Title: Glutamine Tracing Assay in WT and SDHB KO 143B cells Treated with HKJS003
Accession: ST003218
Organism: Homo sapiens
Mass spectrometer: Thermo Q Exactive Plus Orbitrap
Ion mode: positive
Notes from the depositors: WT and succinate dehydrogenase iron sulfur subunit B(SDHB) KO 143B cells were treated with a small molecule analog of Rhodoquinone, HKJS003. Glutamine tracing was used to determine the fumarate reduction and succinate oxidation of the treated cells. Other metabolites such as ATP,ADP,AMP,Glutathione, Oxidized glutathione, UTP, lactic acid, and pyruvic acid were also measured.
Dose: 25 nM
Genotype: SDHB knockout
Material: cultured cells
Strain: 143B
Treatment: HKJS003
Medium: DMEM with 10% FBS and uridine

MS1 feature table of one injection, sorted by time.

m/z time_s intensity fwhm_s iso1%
244.154 226 8.6e4 28 -
107.967 226 6.4e4 107 -
708.512 226 4.3e4 128 -
233.149 226 4.2e4 13 -
186.149 226 3.4e4 23 -
168.123 226 3.4e4 32 -
147.055 226 3.1e4 10 -
363.310 226 2.8e4 29 -
204.087 226 2.8e4 44 -
273.080 226 2.4e4 17 -
88.079 226 2.3e4 13 -
184.133 226 2.2e4 10 -
326.207 228 4.0e4 39 -
241.180 228 3.2e4 96 -
153.077 228 3.0e4 28 -
183.149 228 2.5e4 19 -
166.065 228 2.2e4 12 -
180.067 228 2.1e4 12 -
105.045 229 9.2e4 25 -
130.164 229 5.5e4 26 -
222.112 229 3.8e4 16 -
83.086 229 3.5e4 96 -
546.400 229 3.2e4 45 -
108.081 229 3.1e4 112 -
149.082 229 2.7e4 25 -
170.009 229 2.6e4 13 -
100.040 229 2.4e4 9 -
200.165 229 2.2e4 13 -
168.978 231 8.8e4 193 -
195.081 231 6.0e4 13 -
191.129 231 5.2e4 127 -
193.097 231 3.7e4 19 -
182.118 231 3.0e4 38 -
79.022 232 3.6e5 34 -
124.076 232 2.4e5 16 -
196.078 232 2.2e5 15 -
230.248 232 1.1e5 28 -
137.046 232 1.0e5 13 -
274.055 232 1.0e5 13 -
229.155 232 9.1e4 32 -
347.141 232 5.0e4 9 -
395.356 232 3.9e4 53 -
141.066 232 3.5e4 12 -
556.442 232 3.4e4 118 -
232.168 232 3.4e4 47 -
223.169 232 3.2e4 20 -
491.316 232 3.1e4 19 -
326.378 232 2.8e4 16 -
206.118 234 5.3e4 23 -
265.108 234 4.8e4 20 -
122.081 234 3.9e4 53 -
209.154 234 3.5e4 85 -
908.259 234 3.0e4 12 -
387.137 234 2.6e4 26 -
160.133 234 2.4e4 13 -
171.078 235 1.5e5 15 -
263.133 235 6.3e4 166 -
212.033 235 4.0e4 72 -
148.994 235 3.9e4 29 -
170.058 235 3.9e4 9 -
104.037 235 3.6e4 115 -
106.066 235 3.4e4 44 -
201.160 235 3.4e4 15 -
133.099 235 3.1e4 41 -
561.475 235 2.9e4 41 -
158.081 235 2.9e4 28 -
169.097 235 2.7e4 36 -
255.196 235 2.7e4 36 -
89.073 235 2.4e4 28 -
305.269 235 2.4e4 15 -
515.413 236 4.4e4 112 -
527.435 236 3.4e4 91 -
152.082 236 3.2e4 22 -
161.096 236 3.0e4 20 -
105.063 236 2.6e4 39 -
198.113 236 2.6e4 10 -
118.089 238 9.4e4 6 -
420.332 238 5.8e4 144 -
188.130 238 2.8e4 13 -
167.082 239 5.3e4 29 -
246.152 239 4.4e4 137 -
122.060 239 4.0e4 38 -
144.102 239 3.5e4 68 -
169.061 239 3.4e4 18 -
213.149 239 3.0e4 54 -
168.946 239 2.8e4 13 -
233.151 239 2.7e4 16 -
150.113 241 2.4e5 22 -
162.055 241 1.0e5 13 -
167.154 241 8.4e4 13 -
130.154 241 4.4e4 34 -
240.102 241 3.7e4 19 -
520.333 241 2.9e4 44 -
117.066 241 2.8e4 39 -
319.055 241 2.8e4 36 -
128.954 242 3.6e5 70 -
139.087 242 6.3e4 51 -
151.062 242 6.1e4 19 -
412.189 242 3.2e4 28 -
343.132 242 2.8e4 36 -
